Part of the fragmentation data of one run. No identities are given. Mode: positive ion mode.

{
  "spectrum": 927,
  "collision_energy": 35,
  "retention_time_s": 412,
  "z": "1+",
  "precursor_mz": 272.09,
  "m_z": [110.04,111.18,156.19,157.09,183.16,210.19,226.11,227.12,236.07,254.13,255.12],
  "intensity": [18.6,1.5,100.0,7.6,1.7,1.1,68.6,7.9,3.7,67.1,8.6]
}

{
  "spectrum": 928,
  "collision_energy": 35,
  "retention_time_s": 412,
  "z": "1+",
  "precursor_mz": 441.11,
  "m_z": [191.21,312.15,313.20,352.14,423.12],
  "intensity": [1.4,100.0,8.2,1.1,2.3]
}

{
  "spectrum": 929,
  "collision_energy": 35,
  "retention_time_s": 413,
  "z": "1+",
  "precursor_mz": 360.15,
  "m_z": [226.19,227.22,244.17,245.10,246.24,262.23,270.28,288.86,306.80,324.28,325.02,341.32,342.26,343.02],
  "intensity": [15.4,32.7,40.5,16.3,25.0,35.8,21.0,12.2,15.5,25.3,100.0,19.5,26.5,77.8]
}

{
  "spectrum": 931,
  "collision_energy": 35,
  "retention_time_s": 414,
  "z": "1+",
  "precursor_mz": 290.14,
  "m_z": [90.12,143.13,161.13,162.18,175.22,201.24,256.09,272.17,273.21],
  "intensity": [2.3,6.6,100.0,4.9,16.6,4.8,1.1,9.0,1.4]
}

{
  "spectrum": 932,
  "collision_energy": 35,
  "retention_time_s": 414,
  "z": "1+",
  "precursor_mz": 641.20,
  "m_z": [225.09,276.14,383.19,384.19,423.25,494.24,495.30,512.18,513.27,552.29,623.26,624.29],
  "intensity": [1.5,1.1,100.0,15.0,3.7,6.2,1.2,69.4,10.4,2.0,14.6,3.0]
}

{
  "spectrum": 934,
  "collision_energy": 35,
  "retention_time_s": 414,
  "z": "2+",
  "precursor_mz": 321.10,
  "m_z": [130.07,191.23,193.11,256.78,257.68,289.72,312.54,313.43,383.21,384.13,385.22,512.20,513.16,552.18],
  "intensity": [68.3,18.5,45.4,100.0,6.1,18.3,45.0,8.8,70.4,11.3,6.5,47.4,9.5,11.2]
}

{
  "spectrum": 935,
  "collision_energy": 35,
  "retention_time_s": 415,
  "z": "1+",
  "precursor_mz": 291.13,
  "m_z": [90.13,143.17,161.11,162.13,175.09,176.16,201.15,272.22,273.33],
  "intensity": [2.4,8.3,100.0,7.4,14.4,1.4,5.6,8.6,1.6]
}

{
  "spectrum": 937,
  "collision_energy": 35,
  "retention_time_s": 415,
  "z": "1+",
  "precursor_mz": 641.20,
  "m_z": [225.13,302.26,383.18,384.22,423.13,494.23,495.19,512.21,513.30,552.18,623.16,624.21],
  "intensity": [1.6,1.0,100.0,15.6,3.4,4.5,1.2,64.5,10.3,2.3,15.6,3.0]
}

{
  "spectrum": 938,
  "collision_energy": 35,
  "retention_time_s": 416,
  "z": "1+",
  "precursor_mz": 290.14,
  "m_z": [90.05,143.19,161.08,162.15,175.17,201.08,272.18,273.25],
  "intensity": [2.3,7.0,100.0,5.8,13.6,5.4,7.9,1.6]
}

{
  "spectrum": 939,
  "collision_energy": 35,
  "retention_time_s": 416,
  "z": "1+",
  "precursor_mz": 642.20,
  "m_z": [225.19,383.19,384.21,385.21,423.26,494.11,495.19,512.20,513.19,514.29,552.25,623.21,624.24,625.35],
  "intensity": [1.2,100.0,16.8,10.3,2.8,4.5,1.1,86.8,15.6,6.3,1.8,16.7,3.2,2.2]
}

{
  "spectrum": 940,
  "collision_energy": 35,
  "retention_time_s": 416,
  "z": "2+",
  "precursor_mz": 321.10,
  "m_z": [130.03,158.10,176.08,193.13,256.74,289.71,304.19,312.49,383.18,384.23,423.15,512.18,513.20,552.18],
  "intensity": [42.6,9.2,14.4,100.0,46.2,10.3,7.5,19.8,44.7,6.5,6.7,26.7,6.2,5.9]
}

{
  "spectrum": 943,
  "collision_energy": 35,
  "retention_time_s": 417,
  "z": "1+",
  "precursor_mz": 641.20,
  "m_z": [225.13,383.16,384.22,423.13,494.23,512.13,513.19,552.28,623.23,624.26],
  "intensity": [2.0,100.0,12.2,3.3,4.5,66.5,11.0,1.7,13.5,3.3]
}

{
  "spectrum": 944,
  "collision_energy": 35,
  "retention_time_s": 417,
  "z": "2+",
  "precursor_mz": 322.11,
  "m_z": [130.14,158.02,175.23,176.13,193.10,194.09,233.09,256.72,289.62,304.11,312.56,313.21,383.15,512.23],
  "intensity": [11.8,5.3,2.3,11.0,100.0,6.0,4.8,14.0,2.6,7.3,9.9,1.8,10.7,8.0]
}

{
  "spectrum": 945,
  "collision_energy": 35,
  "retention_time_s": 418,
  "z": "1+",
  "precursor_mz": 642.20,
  "m_z": [225.15,231.01,383.17,384.16,385.17,423.17,494.19,512.22,513.17,514.24,552.30,623.21,624.26,625.32],
  "intensity": [2.1,1.1,100.0,19.6,11.0,3.4,5.6,90.0,15.9,7.7,1.9,18.9,3.8,1.9]
}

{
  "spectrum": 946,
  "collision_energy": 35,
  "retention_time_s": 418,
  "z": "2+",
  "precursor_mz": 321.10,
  "m_z": [130.15,158.17,175.08,176.09,193.05,233.07,256.72,257.72,289.77,304.16,312.50,383.13,384.14,512.17],
  "intensity": [9.9,7.3,2.9,12.6,100.0,4.7,12.3,1.4,2.4,6.7,5.1,9.6,1.4,7.0]
}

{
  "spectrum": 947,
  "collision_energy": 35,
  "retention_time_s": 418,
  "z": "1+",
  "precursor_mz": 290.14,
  "m_z": [90.09,143.21,161.10,162.21,175.21,201.09,272.13,273.18],
  "intensity": [2.4,6.3,100.0,5.8,12.9,5.2,8.4,1.9]
}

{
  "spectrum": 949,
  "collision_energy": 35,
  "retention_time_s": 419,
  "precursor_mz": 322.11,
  "m_z": [130.06,158.14,175.14,176.10,193.06,194.15,233.08,256.65,257.37,289.79,304.11,305.18,312.49,313.50],
  "intensity": [4.7,6.7,3.3,12.9,100.0,7.0,4.3,4.5,2.8,2.4,6.9,1.3,2.6,1.2]
}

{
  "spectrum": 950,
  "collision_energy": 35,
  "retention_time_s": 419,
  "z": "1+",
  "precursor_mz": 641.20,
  "m_z": [225.18,231.10,383.20,384.27,423.18,494.27,495.11,512.22,513.25,552.23,623.19,624.28],
  "intensity": [1.1,1.2,100.0,14.0,1.8,5.2,1.6,64.3,10.2,2.7,15.1,3.3]
}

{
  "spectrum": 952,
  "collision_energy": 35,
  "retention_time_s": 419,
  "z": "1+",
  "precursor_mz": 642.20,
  "m_z": [225.19,383.16,384.14,385.18,423.21,494.12,495.11,512.21,513.19,514.23,552.24,623.20,624.26,625.26],
  "intensity": [1.2,100.0,14.5,9.7,2.1,4.5,1.5,84.5,15.4,5.6,1.5,17.9,4.6,3.0]
}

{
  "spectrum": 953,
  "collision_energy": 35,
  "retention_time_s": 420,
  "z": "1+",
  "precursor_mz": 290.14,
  "m_z": [90.09,143.19,161.14,162.14,175.18,201.10,272.15,273.21],
  "intensity": [2.6,7.4,100.0,6.1,12.2,6.2,9.3,2.4]
}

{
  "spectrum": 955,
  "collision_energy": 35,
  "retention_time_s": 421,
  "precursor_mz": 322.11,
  "m_z": [129.98,158.00,175.08,176.15,177.07,193.12,194.17,233.15,256.69,304.16,312.50],
  "intensity": [2.6,5.5,2.5,12.3,1.6,100.0,7.0,5.5,3.3,5.3,2.0]
}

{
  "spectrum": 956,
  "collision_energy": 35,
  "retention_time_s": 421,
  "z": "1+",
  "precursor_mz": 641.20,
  "m_z": [225.08,231.16,383.20,384.22,423.25,494.18,495.21,512.18,513.29,552.22,613.42,623.24,624.27],
  "intensity": [1.5,1.1,100.0,13.5,3.8,5.2,1.2,69.9,11.7,2.5,1.2,14.8,2.7]
}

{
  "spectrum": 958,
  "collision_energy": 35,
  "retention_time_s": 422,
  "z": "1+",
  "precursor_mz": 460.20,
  "m_z": [145.09,162.97,268.97,271.10,279.56,280.19,288.39,289.07,298.04,324.84,326.10,345.46,441.05,442.15],
  "intensity": [18.8,20.1,14.9,7.1,15.3,59.6,6.7,31.0,100.0,58.7,7.1,10.8,33.3,16.2]
}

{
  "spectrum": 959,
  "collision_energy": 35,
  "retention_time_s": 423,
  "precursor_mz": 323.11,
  "m_z": [158.11,175.10,176.01,193.10,194.12,195.10,233.08,268.27,304.23],
  "intensity": [5.0,2.4,10.6,100.0,8.2,3.4,4.1,1.1,5.2]
}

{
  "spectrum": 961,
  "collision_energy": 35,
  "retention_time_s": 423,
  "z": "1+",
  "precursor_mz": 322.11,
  "m_z": [130.04,158.07,175.15,176.14,193.09,194.17,233.12,256.86,304.12,312.50],
  "intensity": [2.4,5.8,2.9,10.8,100.0,6.5,5.0,2.1,7.0,1.5]
}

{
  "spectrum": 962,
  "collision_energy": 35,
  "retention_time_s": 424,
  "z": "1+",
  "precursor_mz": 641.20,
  "m_z": [225.15,231.17,383.12,384.25,423.20,494.19,495.20,512.23,513.19,552.18,623.30,624.28],
  "intensity": [2.0,1.3,100.0,11.1,3.0,5.6,1.8,68.7,9.8,2.0,17.2,5.3]
}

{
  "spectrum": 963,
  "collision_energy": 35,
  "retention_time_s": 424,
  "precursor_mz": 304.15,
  "m_z": [90.18,157.14,175.14,176.25,215.22,286.24,287.24],
  "intensity": [1.9,3.4,100.0,8.0,8.5,8.9,1.4]
}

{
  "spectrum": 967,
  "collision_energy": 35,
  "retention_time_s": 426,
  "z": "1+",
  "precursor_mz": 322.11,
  "m_z": [130.12,158.12,175.13,176.12,177.14,193.09,194.05,233.24,256.77,304.17],
  "intensity": [2.1,5.7,2.4,11.1,1.0,100.0,5.6,4.4,1.9,5.8]
}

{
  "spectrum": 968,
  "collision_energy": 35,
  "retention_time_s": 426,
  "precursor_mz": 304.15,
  "m_z": [90.12,157.11,175.12,176.22,215.18,286.14,287.20],
  "intensity": [1.7,3.2,100.0,7.2,7.5,6.7,1.4]
}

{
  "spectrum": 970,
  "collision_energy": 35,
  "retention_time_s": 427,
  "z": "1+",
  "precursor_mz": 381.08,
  "m_z": [201.11,219.08,311.97,313.02,314.02],
  "intensity": [2.0,1.2,100.0,12.2,9.8]
}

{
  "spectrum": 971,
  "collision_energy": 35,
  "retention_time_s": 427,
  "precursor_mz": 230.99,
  "m_z": [70.07,84.15,88.19,114.18,128.15,142.15,143.08,159.09,170.08,185.09,186.08,203.15,212.11,213.27],
  "intensity": [41.7,12.3,14.6,25.4,20.0,100.0,37.4,11.0,16.4,27.4,63.4,27.1,60.3,68.4]
}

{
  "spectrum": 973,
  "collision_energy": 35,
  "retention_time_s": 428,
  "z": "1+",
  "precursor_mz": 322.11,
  "m_z": [130.03,157.99,175.11,176.17,193.06,194.13,233.13,256.77,304.15,312.57],
  "intensity": [2.5,6.5,2.9,12.4,100.0,7.3,5.9,2.5,5.0,1.3]
}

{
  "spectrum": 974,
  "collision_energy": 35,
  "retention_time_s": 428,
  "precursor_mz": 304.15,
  "m_z": [90.06,157.13,175.15,176.20,215.15,286.27,287.17],
  "intensity": [1.9,3.4,100.0,6.9,7.0,6.1,1.9]
}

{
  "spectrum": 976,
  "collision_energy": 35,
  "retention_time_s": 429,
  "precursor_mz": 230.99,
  "m_z": [124.02,128.27,142.05,143.27,171.46,172.26,185.06,186.20,189.03,194.36,200.20,212.10,213.23,214.16],
  "intensity": [25.3,13.0,100.0,8.0,9.8,9.7,19.3,58.5,9.1,7.1,24.8,18.4,55.6,7.9]
}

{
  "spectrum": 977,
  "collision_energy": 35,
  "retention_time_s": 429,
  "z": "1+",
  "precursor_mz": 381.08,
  "m_z": [201.05,310.08,311.96,312.99,313.99],
  "intensity": [1.5,2.5,100.0,13.4,8.9]
}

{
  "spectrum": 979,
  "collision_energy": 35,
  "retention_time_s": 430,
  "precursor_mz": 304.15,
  "m_z": [90.11,157.21,175.18,176.16,215.19,286.29,287.16],
  "intensity": [2.2,3.6,100.0,6.3,8.6,7.2,1.2]
}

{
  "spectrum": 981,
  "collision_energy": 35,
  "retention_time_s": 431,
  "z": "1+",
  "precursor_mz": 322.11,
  "m_z": [130.08,158.12,175.08,176.07,193.10,194.09,233.22,256.74,304.13,312.47],
  "intensity": [2.5,6.3,3.2,12.0,100.0,6.8,4.1,4.1,6.1,1.6]
}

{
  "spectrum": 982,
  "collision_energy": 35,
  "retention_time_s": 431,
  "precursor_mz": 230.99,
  "m_z": [116.41,142.12,143.22,166.27,170.20,185.19,186.16,188.30,196.53,204.22,212.14,214.19,214.98,221.80],
  "intensity": [7.4,100.0,12.6,12.5,7.4,20.7,50.7,17.7,9.2,7.4,45.2,15.7,8.0,14.0]
}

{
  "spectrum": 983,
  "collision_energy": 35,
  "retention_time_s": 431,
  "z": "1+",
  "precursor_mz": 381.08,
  "m_z": [201.06,219.09,310.04,311.20,311.98,313.04,314.07],
  "intensity": [1.4,1.6,3.4,12.9,100.0,15.1,9.3]
}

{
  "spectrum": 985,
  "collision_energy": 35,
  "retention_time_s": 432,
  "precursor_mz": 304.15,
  "m_z": [90.16,157.08,175.15,176.22,215.23,286.15,287.26],
  "intensity": [2.0,4.0,100.0,7.5,8.2,5.8,1.3]
}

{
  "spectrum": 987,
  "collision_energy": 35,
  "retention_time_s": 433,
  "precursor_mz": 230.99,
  "m_z": [70.09,95.06,111.14,142.22,143.24,150.09,157.17,168.11,169.87,184.05,186.04,212.19,213.24,214.22],
  "intensity": [15.3,15.3,16.5,100.0,59.7,20.2,27.4,15.1,29.0,26.4,32.8,52.3,52.1,22.4]
}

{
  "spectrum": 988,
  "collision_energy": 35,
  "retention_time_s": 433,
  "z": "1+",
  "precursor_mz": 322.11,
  "m_z": [130.09,158.00,175.16,176.07,193.09,194.20,233.19,256.89,304.31,305.16,312.56],
  "intensity": [2.6,5.5,2.9,11.9,100.0,7.9,4.3,1.7,5.4,1.3,1.4]
}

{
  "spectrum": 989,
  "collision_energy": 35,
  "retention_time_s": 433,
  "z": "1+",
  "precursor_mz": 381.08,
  "m_z": [219.14,310.15,311.91,312.99,314.06],
  "intensity": [1.3,2.4,100.0,12.9,9.6]
}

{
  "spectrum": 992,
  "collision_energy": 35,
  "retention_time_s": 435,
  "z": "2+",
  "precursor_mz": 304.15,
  "m_z": [90.11,157.16,175.13,176.19,215.16,216.15,286.23],
  "intensity": [2.2,3.1,100.0,6.6,7.9,1.0,6.5]
}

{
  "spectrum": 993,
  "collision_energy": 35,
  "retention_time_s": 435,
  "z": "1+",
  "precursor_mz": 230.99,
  "m_z": [70.23,128.94,142.15,143.02,148.17,156.13,157.35,170.12,184.08,185.42,186.31,212.98,214.33,222.03],
  "intensity": [22.2,10.7,100.0,17.6,11.8,14.7,10.5,34.5,12.6,12.4,24.6,21.0,29.0,21.7]
}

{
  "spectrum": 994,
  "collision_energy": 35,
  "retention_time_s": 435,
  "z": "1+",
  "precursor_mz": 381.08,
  "m_z": [201.10,310.21,311.94,313.01,314.01],
  "intensity": [2.3,2.4,100.0,12.3,9.7]
}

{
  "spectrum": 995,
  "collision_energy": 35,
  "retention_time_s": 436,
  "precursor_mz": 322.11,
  "m_z": [130.03,158.11,175.19,176.08,177.18,193.10,194.18,233.11,256.57,257.30,289.76,304.24,312.63],
  "intensity": [2.2,5.5,3.5,11.4,1.1,100.0,6.1,3.8,2.2,1.5,1.2,5.4,1.6]
}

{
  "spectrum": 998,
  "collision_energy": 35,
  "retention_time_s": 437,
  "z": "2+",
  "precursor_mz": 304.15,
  "m_z": [90.17,157.23,175.11,176.15,215.14,286.19,287.22],
  "intensity": [1.9,3.4,100.0,6.9,7.1,7.0,1.0]
}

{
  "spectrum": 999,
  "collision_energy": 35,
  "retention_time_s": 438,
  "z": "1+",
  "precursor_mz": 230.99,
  "m_z": [70.05,116.21,124.22,142.14,143.04,152.01,183.62,185.22,186.10,195.19,198.39,212.11,213.22,214.31],
  "intensity": [45.5,14.9,13.2,100.0,14.6,17.0,20.1,34.3,27.7,15.2,10.3,34.1,57.4,21.1]
}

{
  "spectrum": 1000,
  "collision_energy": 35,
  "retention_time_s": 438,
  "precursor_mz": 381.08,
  "m_z": [201.08,219.09,310.13,311.94,313.01,314.11],
  "intensity": [1.7,1.3,1.4,100.0,13.4,10.0]
}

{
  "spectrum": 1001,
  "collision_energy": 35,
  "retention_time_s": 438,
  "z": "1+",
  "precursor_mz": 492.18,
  "m_z": [148.05,150.06,312.07,321.29,329.85],
  "intensity": [1.7,100.0,1.5,2.5,1.4]
}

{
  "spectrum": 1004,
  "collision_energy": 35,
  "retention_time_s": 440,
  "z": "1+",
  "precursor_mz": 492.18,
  "m_z": [148.21,150.14,321.32,329.69],
  "intensity": [1.1,100.0,1.5,1.3]
}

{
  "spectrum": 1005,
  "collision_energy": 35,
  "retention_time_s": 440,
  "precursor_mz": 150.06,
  "m_z": [102.19,104.15,105.09,133.08,134.14],
  "intensity": [1.3,33.7,1.7,100.0,5.4]
}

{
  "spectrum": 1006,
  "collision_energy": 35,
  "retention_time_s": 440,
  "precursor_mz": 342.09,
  "m_z": [104.13,133.04,150.14,213.12,274.15,324.11],
  "intensity": [2.5,12.8,100.0,1.2,1.4,1.2]
}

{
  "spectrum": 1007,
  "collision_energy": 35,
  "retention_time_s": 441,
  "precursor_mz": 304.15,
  "m_z": [90.10,157.11,175.12,176.13,215.13,216.17,286.19,287.21],
  "intensity": [1.9,3.0,100.0,6.8,8.4,1.1,7.4,1.5]
}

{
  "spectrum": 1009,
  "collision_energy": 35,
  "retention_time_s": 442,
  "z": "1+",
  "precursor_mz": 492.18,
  "m_z": [150.09],
  "intensity": [100.0]
}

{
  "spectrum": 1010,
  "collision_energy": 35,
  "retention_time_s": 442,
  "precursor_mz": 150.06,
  "m_z": [102.15,104.04,105.12,133.04,134.13],
  "intensity": [1.1,34.2,1.2,100.0,5.7]
}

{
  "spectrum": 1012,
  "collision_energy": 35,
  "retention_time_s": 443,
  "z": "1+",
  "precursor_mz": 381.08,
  "m_z": [201.16,219.02,311.14,312.06,313.01,314.06],
  "intensity": [2.1,2.0,5.5,100.0,12.3,10.4]
}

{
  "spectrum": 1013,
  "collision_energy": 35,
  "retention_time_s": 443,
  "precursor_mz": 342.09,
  "m_z": [104.12,133.11,150.11,213.06,274.10,310.03,324.05],
  "intensity": [1.6,14.6,100.0,1.3,2.0,1.5,1.8]
}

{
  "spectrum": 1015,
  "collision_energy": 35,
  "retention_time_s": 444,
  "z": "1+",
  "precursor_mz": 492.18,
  "m_z": [148.29,150.11,321.28],
  "intensity": [1.2,100.0,2.8]
}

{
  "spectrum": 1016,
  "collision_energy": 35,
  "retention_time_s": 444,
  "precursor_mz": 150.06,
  "m_z": [102.05,104.05,105.03,133.02,134.05],
  "intensity": [1.6,36.0,1.6,100.0,5.1]
}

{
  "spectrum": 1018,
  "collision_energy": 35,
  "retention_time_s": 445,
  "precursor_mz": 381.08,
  "m_z": [201.07,219.16,311.94,312.98,314.05],
  "intensity": [1.0,1.5,100.0,16.1,10.3]
}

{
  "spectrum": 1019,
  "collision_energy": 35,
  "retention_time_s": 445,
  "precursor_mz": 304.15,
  "m_z": [90.13,157.17,175.16,176.19,215.10,286.15,287.21],
  "intensity": [2.2,3.8,100.0,6.5,8.2,8.5,1.5]
}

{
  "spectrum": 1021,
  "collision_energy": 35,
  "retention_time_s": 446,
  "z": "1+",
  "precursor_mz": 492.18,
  "m_z": [148.15,150.09,321.23],
  "intensity": [2.7,100.0,1.2]
}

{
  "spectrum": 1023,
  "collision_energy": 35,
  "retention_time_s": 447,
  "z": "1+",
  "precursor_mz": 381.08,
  "m_z": [201.11,219.06,310.06,311.30,312.05,313.09,314.05],
  "intensity": [1.1,2.0,1.6,13.7,100.0,12.9,10.6]
}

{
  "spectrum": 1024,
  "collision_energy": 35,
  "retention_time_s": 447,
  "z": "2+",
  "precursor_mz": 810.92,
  "m_z": [666.13,679.87,680.54,722.47,723.29,728.00,736.68,737.65,787.79,788.58,1065.47,1164.62,1165.59,1221.55],
  "intensity": [16.0,33.9,29.1,9.1,14.6,6.4,100.0,13.7,10.9,8.9,6.4,17.6,8.5,6.9]
}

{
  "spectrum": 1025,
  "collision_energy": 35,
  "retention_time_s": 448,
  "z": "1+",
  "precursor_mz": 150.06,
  "m_z": [102.13,104.07,105.13,133.06,134.03],
  "intensity": [1.3,32.8,1.8,100.0,5.1]
}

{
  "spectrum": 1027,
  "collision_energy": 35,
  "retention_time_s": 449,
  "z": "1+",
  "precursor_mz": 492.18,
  "m_z": [148.11,150.16,321.34,329.87,403.85],
  "intensity": [2.7,100.0,2.9,1.2,1.2]
}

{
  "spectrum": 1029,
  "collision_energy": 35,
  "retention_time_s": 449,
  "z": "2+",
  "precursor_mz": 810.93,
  "m_z": [665.83,666.58,679.84,680.57,722.69,736.39,737.07,788.09,793.18,1065.50,1164.62,1165.65,1221.64,1222.56],
  "intensity": [18.2,21.1,65.6,56.5,22.6,100.0,86.3,19.0,10.2,14.3,30.9,21.7,19.0,10.5]
}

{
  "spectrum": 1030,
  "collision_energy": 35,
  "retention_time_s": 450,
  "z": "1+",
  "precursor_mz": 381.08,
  "m_z": [219.07,311.23,311.99,313.02,314.07],
  "intensity": [1.2,7.6,100.0,16.0,11.5]
}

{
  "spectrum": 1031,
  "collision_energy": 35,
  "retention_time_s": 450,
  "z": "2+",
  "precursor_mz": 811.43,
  "m_z": [666.14,680.07,681.03,722.64,723.62,736.65,737.53,788.15,793.16,1065.53,1164.63,1165.58,1166.63,1221.59],
  "intensity": [13.2,59.6,15.0,14.7,5.6,100.0,17.9,18.2,6.3,8.7,16.4,9.2,5.5,9.1]
}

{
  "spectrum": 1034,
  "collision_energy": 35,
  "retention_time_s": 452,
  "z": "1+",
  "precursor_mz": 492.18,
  "m_z": [148.14,150.03,151.01,228.37,312.10,321.21],
  "intensity": [4.5,100.0,1.3,1.6,2.1,5.1]
}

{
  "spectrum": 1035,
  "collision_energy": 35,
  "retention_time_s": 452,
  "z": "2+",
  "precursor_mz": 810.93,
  "m_z": [665.83,666.55,679.81,680.63,722.65,736.62,737.56,787.89,788.64,1065.59,1164.60,1165.54,1221.65,1222.67],
  "intensity": [8.0,8.6,30.0,29.7,15.6,100.0,17.4,9.9,7.8,7.8,16.1,12.3,8.5,6.5]
}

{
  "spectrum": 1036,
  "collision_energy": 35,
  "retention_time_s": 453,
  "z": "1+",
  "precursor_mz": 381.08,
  "m_z": [201.09,219.11,310.08,311.97,312.96,314.07],
  "intensity": [1.3,1.5,2.0,100.0,12.6,11.3]
}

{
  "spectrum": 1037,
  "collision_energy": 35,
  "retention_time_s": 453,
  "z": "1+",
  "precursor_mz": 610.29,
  "m_z": [195.20,236.27,365.26,366.22,368.23,397.26,398.33,399.27,436.12,448.28,449.29,450.34,577.27,578.29],
  "intensity": [15.7,10.2,14.9,5.0,8.4,100.0,23.1,5.2,11.7,95.3,20.0,4.4,21.0,10.2]
}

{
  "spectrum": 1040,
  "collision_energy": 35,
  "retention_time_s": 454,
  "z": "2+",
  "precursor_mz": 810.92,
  "m_z": [665.82,679.80,680.59,722.35,723.23,727.69,736.61,737.52,788.10,793.32,1065.53,1164.65,1165.65,1221.63],
  "intensity": [10.4,29.2,30.1,9.8,7.8,7.5,100.0,19.2,13.0,7.8,7.2,17.8,10.4,7.8]
}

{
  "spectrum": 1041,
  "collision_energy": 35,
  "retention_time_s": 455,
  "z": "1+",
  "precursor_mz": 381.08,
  "m_z": [200.94,310.31,311.96,313.00,314.09],
  "intensity": [1.2,1.5,100.0,12.4,9.6]
}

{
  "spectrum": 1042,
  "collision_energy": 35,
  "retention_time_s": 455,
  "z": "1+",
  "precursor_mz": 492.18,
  "m_z": [148.12,149.14,150.04,151.16,226.39,290.10,321.40,322.25,324.81,367.06,374.99,402.12,453.70,474.26],
  "intensity": [8.2,3.1,100.0,2.3,2.3,1.2,5.1,1.0,1.1,1.0,1.4,1.4,1.9,1.6]
}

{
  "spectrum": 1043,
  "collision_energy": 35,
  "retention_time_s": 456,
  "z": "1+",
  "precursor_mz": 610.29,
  "m_z": [195.14,236.27,365.28,366.29,368.31,396.41,397.26,398.32,436.28,448.26,449.31,577.32,578.36,592.41],
  "intensity": [14.6,6.6,13.5,5.6,9.2,7.6,100.0,23.8,13.7,97.2,22.2,25.1,9.7,4.8]
}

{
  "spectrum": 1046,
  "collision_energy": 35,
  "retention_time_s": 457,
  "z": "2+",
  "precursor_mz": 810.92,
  "m_z": [666.08,680.10,681.13,722.66,736.64,737.70,788.14,994.48,1065.49,1066.57,1164.53,1165.56,1221.56,1222.59],
  "intensity": [18.1,62.0,10.0,12.2,100.0,26.2,15.1,6.3,7.2,5.3,15.1,10.5,7.5,7.8]
}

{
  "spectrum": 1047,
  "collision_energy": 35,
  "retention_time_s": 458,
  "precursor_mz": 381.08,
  "m_z": [219.17,310.07,311.93,313.00,314.08],
  "intensity": [1.5,1.8,100.0,12.4,10.4]
}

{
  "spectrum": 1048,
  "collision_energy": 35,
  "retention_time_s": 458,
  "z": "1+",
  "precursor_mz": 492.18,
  "m_z": [148.15,150.08,321.08,324.97,358.65,375.34,396.76],
  "intensity": [6.8,100.0,2.0,2.3,2.3,1.1,1.2]
}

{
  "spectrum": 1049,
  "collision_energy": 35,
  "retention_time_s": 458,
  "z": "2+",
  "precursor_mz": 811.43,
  "m_z": [666.10,679.85,680.56,722.43,723.16,736.63,737.65,787.89,788.49,793.27,1065.56,1164.60,1165.62,1221.52],
  "intensity": [13.3,34.4,31.3,11.5,8.2,100.0,15.8,9.2,11.1,8.7,7.8,17.4,10.9,9.5]
}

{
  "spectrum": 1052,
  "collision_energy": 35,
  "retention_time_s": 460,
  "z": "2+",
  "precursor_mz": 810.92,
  "m_z": [666.16,680.10,681.22,722.69,728.20,736.59,737.64,788.04,793.12,1065.52,1164.54,1165.58,1221.64,1222.65],
  "intensity": [18.2,57.6,10.7,17.7,6.5,100.0,19.0,14.4,4.2,8.7,20.2,11.0,10.4,7.2]
}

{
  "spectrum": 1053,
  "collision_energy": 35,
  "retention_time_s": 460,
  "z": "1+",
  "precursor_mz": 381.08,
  "m_z": [311.98,313.09,314.11],
  "intensity": [100.0,12.0,8.7]
}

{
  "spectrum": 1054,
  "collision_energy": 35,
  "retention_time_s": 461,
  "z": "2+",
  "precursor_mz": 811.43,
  "m_z": [666.16,680.14,681.19,722.62,736.66,737.59,788.23,793.26,994.61,1065.51,1164.62,1165.57,1221.65,1222.63],
  "intensity": [13.9,59.8,10.3,12.9,100.0,18.0,21.3,6.8,6.3,8.1,15.6,12.4,8.2,5.7]
}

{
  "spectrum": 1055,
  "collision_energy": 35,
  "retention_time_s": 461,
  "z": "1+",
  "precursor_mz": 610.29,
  "m_z": [195.16,236.30,365.32,366.31,368.23,397.21,398.27,436.22,437.28,448.30,449.31,577.34,578.36,592.62],
  "intensity": [17.8,11.2,11.7,4.0,11.9,100.0,21.9,13.1,3.9,99.4,27.1,27.1,11.1,4.2]
}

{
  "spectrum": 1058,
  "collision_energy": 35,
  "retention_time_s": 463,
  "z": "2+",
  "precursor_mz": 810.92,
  "m_z": [665.88,666.65,680.11,681.12,722.72,727.75,736.37,737.10,788.15,793.55,1065.50,1164.58,1165.53,1221.58],
  "intensity": [14.1,12.4,100.0,16.7,25.6,9.8,80.8,86.6,32.2,12.0,10.3,24.9,15.7,11.8]
}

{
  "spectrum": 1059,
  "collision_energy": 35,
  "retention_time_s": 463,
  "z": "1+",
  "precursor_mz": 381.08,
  "m_z": [310.06,311.99,313.05,314.10],
  "intensity": [1.2,100.0,10.9,9.0]
}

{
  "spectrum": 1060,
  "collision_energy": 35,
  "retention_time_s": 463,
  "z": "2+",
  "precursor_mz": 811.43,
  "m_z": [665.81,666.58,679.80,680.53,722.71,736.66,737.60,787.98,788.72,793.68,1065.55,1164.66,1165.60,1221.55],
  "intensity": [8.8,8.2,28.0,32.5,15.9,100.0,18.9,9.2,14.1,6.8,6.7,18.2,11.3,7.8]
}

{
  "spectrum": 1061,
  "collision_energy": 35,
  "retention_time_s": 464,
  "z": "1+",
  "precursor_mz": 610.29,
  "m_z": [195.21,236.22,365.33,366.41,368.34,397.19,398.23,434.30,436.34,448.30,449.30,450.26,577.32,578.35],
  "intensity": [15.1,7.5,12.8,4.0,9.0,100.0,25.3,4.5,12.8,96.3,27.0,4.9,21.9,10.7]
}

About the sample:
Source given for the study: Glycine max
Acquired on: LTQ-FT (Thermo Fisher Scientific)
Sample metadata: tissue: green seed; cultivar: Tanbakuro; organism: Glycine max
Title: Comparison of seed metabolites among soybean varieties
